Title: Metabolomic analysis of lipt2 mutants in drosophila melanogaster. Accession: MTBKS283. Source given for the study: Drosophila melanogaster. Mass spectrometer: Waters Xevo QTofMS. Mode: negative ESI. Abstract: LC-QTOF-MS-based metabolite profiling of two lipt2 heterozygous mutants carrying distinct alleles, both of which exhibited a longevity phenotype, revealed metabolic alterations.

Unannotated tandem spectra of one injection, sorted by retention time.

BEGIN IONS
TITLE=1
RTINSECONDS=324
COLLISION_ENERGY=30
671.0720 8
611.1495 34
545.9368 8
403.0049 17
338.9797 17
328.0567 8
306.0748 54
304.0647 8
272.0890 23
241.0178 11
174.9856 11
168.9950 8
162.9814 8
158.9937 6
158.9294 17
156.9757 17
144.9996 11
138.9804 14
134.0042 6
129.0257 8
128.0369 20
100.8405 6
96.9684 100
95.2882 6
87.0130 6
78.9597 45
75.0152 6
59.0113 50
END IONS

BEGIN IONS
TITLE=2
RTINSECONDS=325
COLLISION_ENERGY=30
649.0975 11
612.1477 17
611.1411 23
402.9976 37
338.9889 9
306.0682 20
241.0209 11
216.9973 14
216.9289 11
210.9911 9
176.9270 20
174.9897 11
173.0163 11
170.8359 9
158.9323 11
157.9776 9
155.9461 11
141.0107 6
140.0227 6
138.9779 9
111.0568 6
111.0062 6
96.9690 100
78.9604 34
70.9992 6
70.3565 6
60.2465 6
59.0156 43
END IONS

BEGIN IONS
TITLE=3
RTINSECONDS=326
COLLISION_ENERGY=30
712.0328 7
688.0720 16
404.9935 9
404.0183 9
402.9975 100
385.0021 7
364.0280 7
306.0943 11
241.0078 18
210.9970 7
184.9746 7
176.9301 7
172.8535 7
170.8251 9
158.9243 12
150.9790 7
145.0092 9
141.0055 7
128.0340 9
119.0357 5
114.9996 5
112.9906 7
111.0213 7
96.9704 75
92.9327 5
87.0113 7
78.9581 36
59.0136 34
END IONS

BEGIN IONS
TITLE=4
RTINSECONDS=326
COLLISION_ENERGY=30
747.9945 12
689.0859 6
688.0624 14
440.9536 4
403.9934 12
402.9991 100
384.9755 6
350.0563 4
323.0254 6
306.0885 6
240.0987 6
217.0040 10
198.9139 4
176.9336 6
173.0129 6
172.8297 6
170.8462 4
158.9316 4
156.9754 4
150.9771 4
141.0129 4
140.0114 14
127.0014 4
112.9888 7
96.9724 29
92.9251 4
78.9641 17
59.0145 21
END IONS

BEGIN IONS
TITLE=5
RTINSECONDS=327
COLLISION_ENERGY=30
689.0775 7
688.0631 28
440.9328 6
424.9786 10
403.9962 7
402.9937 100
385.0044 4
364.0161 5
350.0526 5
323.0280 12
306.0809 7
305.0292 4
284.0398 4
217.0002 7
188.9943 4
174.9954 5
173.0065 4
172.8288 4
158.9237 6
144.9937 4
141.0096 4
140.0163 5
112.9890 3
111.0145 9
96.9740 15
85.0336 3
78.9600 19
59.0138 10
END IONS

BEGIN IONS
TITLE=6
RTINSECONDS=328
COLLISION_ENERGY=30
747.9623 5
710.0831 5
688.0670 23
440.9448 5
424.9706 9
403.9965 11
402.9952 100
372.0349 4
364.0172 7
323.0292 5
305.0272 5
284.0619 5
272.0718 4
223.0022 4
216.9792 4
187.0256 4
174.9728 4
172.8327 8
168.8412 5
158.9202 8
140.0116 16
128.0180 5
111.0509 9
111.0122 4
96.9721 18
85.0296 4
78.9607 13
59.0134 29
END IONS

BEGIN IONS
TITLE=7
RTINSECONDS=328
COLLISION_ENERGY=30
732.0145 8
725.9918 6
710.0426 6
688.0647 26
440.9687 8
424.9919 11
405.0161 6
403.9997 8
402.9968 100
384.9847 6
364.0057 8
306.0794 6
284.0385 6
217.0074 17
179.0383 8
174.8296 9
173.0177 6
169.0007 8
158.9323 24
156.9877 9
140.0114 6
138.9795 6
128.0353 9
111.0222 8
102.9569 6
96.9670 15
78.9577 17
59.0164 28
END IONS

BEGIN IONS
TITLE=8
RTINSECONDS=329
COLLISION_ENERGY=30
688.0561 26
404.9988 15
404.0007 9
403.0026 100
364.0258 12
216.9956 18
202.9858 12
191.0281 9
188.9780 12
175.0087 9
170.8314 18
158.9194 15
145.0081 13
128.0429 21
127.0662 6
126.9979 9
125.0511 6
123.0249 6
118.9145 6
113.0701 6
112.9845 9
111.0348 9
111.0014 9
96.9676 9
92.9314 9
85.0351 12
78.9563 32
59.0138 35
END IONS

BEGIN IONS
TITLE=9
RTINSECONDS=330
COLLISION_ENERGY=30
688.0635 20
424.9821 15
403.0011 100
306.0582 20
217.0082 30
174.9928 20
158.9352 25
156.9886 37
153.0728 15
148.0528 10
145.0141 10
141.0231 25
140.0186 30
128.0427 49
126.9991 20
122.0139 10
119.9468 10
113.0769 10
111.0191 20
109.0386 10
96.9758 15
92.9296 15
87.0190 10
81.1827 10
81.0316 10
78.9590 50
59.0141 60
56.2594 10
END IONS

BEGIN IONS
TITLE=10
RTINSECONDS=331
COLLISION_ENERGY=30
729.0816 36
688.0488 27
402.9870 82
372.0543 27
350.0567 38
338.9952 27
306.0828 45
240.0916 27
216.9959 55
210.9997 27
174.9944 36
173.0163 39
169.0584 27
156.9877 55
155.9506 18
148.0451 18
141.0218 18
140.0074 18
128.0337 100
124.0146 18
120.0544 18
114.9826 18
111.0567 18
111.0213 27
96.9685 73
92.9451 18
78.9612 36
59.0131 89
END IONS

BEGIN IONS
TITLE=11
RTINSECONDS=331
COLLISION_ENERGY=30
729.0630 27
402.9955 50
344.0187 17
272.0646 22
240.0962 27
216.9909 50
202.9777 17
174.9875 44
172.8402 11
167.0351 11
160.0186 11
158.9136 11
156.9819 11
150.6215 11
148.0451 11
146.0422 11
144.9972 22
143.0243 11
128.0323 44
126.9999 17
118.9178 17
114.9693 11
113.0750 17
112.9871 28
102.9481 28
96.9716 28
87.0546 11
59.0145 100
END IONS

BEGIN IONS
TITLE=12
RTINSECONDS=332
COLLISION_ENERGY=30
872.9265 17
729.0950 17
320.1062 22
272.0879 28
262.0567 17
232.0601 11
217.0141 33
202.9980 33
197.0671 17
192.0770 11
174.9875 17
170.8311 22
160.9865 17
158.9257 11
157.0251 11
156.9778 22
155.9586 11
141.0148 25
128.0422 42
118.9629 11
113.0735 11
111.0267 11
96.9744 17
92.9233 11
85.0316 11
78.9590 33
60.0226 11
59.0150 100
END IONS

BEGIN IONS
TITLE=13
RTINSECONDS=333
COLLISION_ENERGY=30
272.0855 25
216.9932 51
183.0217 25
172.8385 25
155.9410 25
153.0702 17
145.0631 17
145.0068 68
141.0446 17
132.9879 31
128.0354 68
126.9979 17
125.0548 17
124.9557 17
118.9243 17
115.0544 17
113.0057 17
112.9761 20
111.0567 17
111.0083 25
96.9726 34
94.9293 17
92.9312 25
87.0219 17
85.0272 25
78.9589 43
61.0212 17
59.0113 100
END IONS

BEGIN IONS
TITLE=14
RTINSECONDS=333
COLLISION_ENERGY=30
372.0295 57
341.0792 29
326.0495 29
306.0686 43
278.0367 29
241.0159 43
240.0966 29
227.1801 29
217.0113 56
204.9925 29
197.0960 29
190.0552 43
188.9875 57
183.0282 43
170.9540 29
156.9859 43
155.9544 29
143.0243 29
129.0240 29
128.0365 100
127.0019 29
121.9269 29
116.9660 29
111.0575 57
96.9763 57
85.0225 29
78.9606 86
59.0146 100
END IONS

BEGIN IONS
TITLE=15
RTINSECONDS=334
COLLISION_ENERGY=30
467.9809 17
416.9140 17
232.0364 17
217.0044 58
206.0423 17
203.0048 17
195.0187 17
193.0580 17
186.1486 17
174.9858 17
174.8271 17
160.0026 25
158.9974 17
156.9827 33
155.9549 25
152.3027 17
140.9951 25
128.0342 100
127.0086 17
122.0424 17
113.0836 17
112.9847 75
111.0162 28
96.9646 33
94.9190 25
92.9327 17
85.0374 17
59.0149 92
END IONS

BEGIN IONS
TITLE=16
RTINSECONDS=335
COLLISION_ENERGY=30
217.0109 64
203.0096 21
188.9966 29
179.0469 21
175.0022 29
169.0591 21
160.0087 21
156.9886 54
155.9506 14
153.0702 14
145.0063 22
137.3199 14
137.0309 14
129.9404 14
128.0451 21
112.9794 14
111.0138 21
100.0496 14
96.9680 43
94.3467 14
87.3239 14
87.0396 14
87.0064 29
85.0287 14
78.9617 14
69.0309 14
59.1733 14
59.0149 100
END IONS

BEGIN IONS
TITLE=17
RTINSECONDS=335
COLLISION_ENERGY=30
306.0686 19
240.1032 25
216.9914 38
192.9875 12
191.0003 19
186.9765 12
178.9369 12
173.0096 19
167.0391 19
160.9784 12
159.9825 12
156.9903 31
155.9549 19
146.9671 12
137.0149 12
135.0773 12
129.0316 12
128.0380 19
116.0149 12
112.9829 12
112.0209 12
111.0062 12
96.9655 31
92.9296 19
87.0071 25
78.9594 31
68.9991 12
59.0148 100
END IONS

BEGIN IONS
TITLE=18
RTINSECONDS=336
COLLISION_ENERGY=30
403.0079 25
216.9970 61
202.9888 25
199.0217 34
174.9928 34
172.9951 25
170.8379 37
156.9794 43
145.0161 25
142.9602 17
142.4029 17
141.0333 25
132.3035 17
129.9766 17
128.0320 57
127.0051 17
112.9853 69
111.0046 45
109.3862 17
102.9525 17
101.0317 17
96.9662 17
87.0094 43
86.0633 17
85.0256 25
78.9584 34
61.8485 17
59.0131 100
END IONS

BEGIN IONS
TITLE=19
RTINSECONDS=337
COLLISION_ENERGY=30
565.0330 19
323.0277 32
282.0260 19
241.0064 19
225.0305 12
216.9940 31
202.9888 19
199.0366 25
188.8572 12
180.0407 12
178.9028 12
176.9280 12
173.0162 19
172.8278 31
166.9529 12
162.9710 12
157.9965 12
156.9884 35
155.9538 25
143.0165 12
128.0396 25
112.9856 19
96.9701 25
94.9141 12
87.0113 19
85.0314 12
78.9590 19
59.0152 100
END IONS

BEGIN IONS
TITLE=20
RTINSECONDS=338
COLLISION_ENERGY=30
565.0695 40
384.9917 28
323.0289 93
216.9956 56
179.0529 28
173.0107 46
170.8341 19
159.9863 19
156.9877 46
156.8863 19
155.9426 19
153.9457 19
153.4542 19
141.0144 19
132.9789 19
130.9614 19
128.0385 28
127.9638 19
112.9825 30
111.0049 28
102.9492 19
101.0187 19
96.9819 19
94.9326 19
92.9343 56
86.9743 19
78.9583 37
59.0143 100
END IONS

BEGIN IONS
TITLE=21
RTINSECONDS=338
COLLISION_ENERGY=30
587.0327 21
565.0402 78
403.0195 12
384.9795 28
323.0200 96
275.4078 12
274.9857 21
272.9616 12
217.0026 17
202.9824 12
199.0339 21
184.9827 17
174.9980 12
173.0075 21
160.9767 12
159.0097 8
156.9835 12
155.9535 17
152.9252 8
142.9597 8
111.0169 17
102.9542 12
96.9694 8
92.9417 8
87.0142 35
75.6065 8
60.0226 8
59.0142 100
END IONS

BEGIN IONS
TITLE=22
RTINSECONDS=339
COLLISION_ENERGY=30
587.0411 10
567.0712 10
565.0361 65
384.9785 22
324.0312 12
323.0337 100
320.9852 15
217.0096 18
202.9914 10
184.9784 8
174.9834 8
173.0367 8
170.8257 8
160.9846 8
158.9217 8
156.9799 18
155.9465 10
145.0063 8
128.0322 8
127.0080 9
111.0427 10
111.0049 15
96.9708 8
92.9264 8
87.0049 18
85.0296 10
78.9588 20
59.0155 48
END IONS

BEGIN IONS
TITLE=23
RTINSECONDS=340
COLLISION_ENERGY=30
587.0086 10
567.0355 8
566.0556 10
565.0502 84
402.9969 6
384.9679 8
324.0295 14
323.0244 100
241.0198 26
232.9772 8
217.0019 16
210.9997 6
191.0236 8
184.9776 10
173.0138 6
172.8263 6
170.8402 6
159.0078 6
156.9800 6
155.9412 9
145.0084 6
142.9692 6
111.0095 38
96.9690 8
87.0091 26
85.0295 16
78.9628 12
59.0136 40
END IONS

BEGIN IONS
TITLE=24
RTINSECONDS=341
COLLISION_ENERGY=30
603.0220 5
588.0322 3
587.0220 12
566.0406 7
565.0464 39
384.9734 5
324.0360 5
323.0287 66
272.9580 5
241.0087 5
211.0047 3
192.0261 3
191.0202 23
184.9784 8
173.0097 7
156.9796 6
155.9544 9
145.0107 5
129.0188 3
112.0099 4
111.0092 100
108.9892 7
96.9737 4
88.0202 5
87.0089 86
85.0307 34
78.9579 4
59.0145 8
END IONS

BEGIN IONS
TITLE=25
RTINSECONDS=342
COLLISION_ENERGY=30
602.9949 4
587.0111 5
567.0239 3
566.0500 3
565.0408 37
384.9738 4
324.0331 8
323.0293 65
280.0257 3
241.0137 7
191.0205 21
184.9751 6
173.0099 3
155.9568 5
129.0210 7
112.9967 3
112.0127 7
111.0099 100
108.9956 3
103.0401 2
96.9633 3
87.0071 81
86.0271 3
85.0307 42
78.9604 2
73.0331 2
67.0190 4
59.0169 11
END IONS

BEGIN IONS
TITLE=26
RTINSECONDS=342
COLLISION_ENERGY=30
602.9934 4
587.0300 7
566.0663 4
565.0484 40
384.9866 8
324.0298 10
323.0271 75
241.0156 9
210.9981 3
191.0184 25
184.9843 5
173.0079 3
155.9508 9
142.9713 2
129.0246 5
117.0255 2
113.0164 4
112.0124 6
111.0080 100
108.9874 2
96.9641 2
88.0117 5
87.0082 74
86.0327 3
85.0304 35
78.9609 6
73.0299 3
59.0104 9
END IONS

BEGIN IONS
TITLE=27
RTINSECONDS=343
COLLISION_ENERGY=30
587.0314 6
566.0985 4
566.0083 4
565.0468 44
384.9825 6
324.0351 9
323.0275 100
320.9841 4
280.0229 5
241.0115 11
210.9959 4
199.9489 3
191.0172 26
184.9781 7
173.0165 5
158.9268 3
155.9571 11
129.0199 7
127.9500 3
112.9977 4
112.0121 6
111.0094 94
96.9697 4
87.9425 2
87.0088 77
85.0311 39
78.9606 16
59.0165 7
END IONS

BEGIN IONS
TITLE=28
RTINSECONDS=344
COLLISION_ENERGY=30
603.0238 6
587.0416 4
566.0314 12
565.0405 49
384.9848 7
324.0275 15
323.0244 90
320.9695 4
256.9507 3
241.0181 14
217.0048 3
211.0029 3
191.0186 22
172.9976 4
155.9524 16
145.0141 5
142.9674 4
140.9868 3
129.0169 7
127.9586 4
117.0212 3
112.0142 5
111.0100 100
96.9694 8
87.0079 57
85.0301 29
78.9593 26
59.0152 19
END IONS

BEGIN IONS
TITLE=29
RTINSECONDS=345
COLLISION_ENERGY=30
587.0358 15
566.0389 9
565.0345 37
384.9800 15
338.9811 6
324.0334 13
323.0310 84
272.9505 6
250.9331 6
241.0070 22
216.9914 6
202.9997 9
191.0177 69
184.9812 13
173.0089 9
156.9847 13
155.9571 6
142.9622 9
129.0188 6
112.0081 6
111.2045 4
111.0088 100
108.9966 9
96.9763 7
87.0107 96
85.0286 46
78.9609 70
59.0165 19
END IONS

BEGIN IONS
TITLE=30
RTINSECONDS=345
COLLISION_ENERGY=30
566.0812 6
565.0466 44
506.9101 10
384.9597 6
323.0312 52
232.9867 6
217.0106 12
199.9527 8
191.0200 26
170.9650 6
160.8483 6
156.9781 10
155.9469 24
145.0124 8
142.9654 6
140.9809 6
122.5616 4
120.2355 4
112.9863 4
112.0114 4
111.0078 100
98.9806 4
97.0697 4
96.9636 4
87.0063 48
85.0262 30
78.9609 52
59.0203 22
END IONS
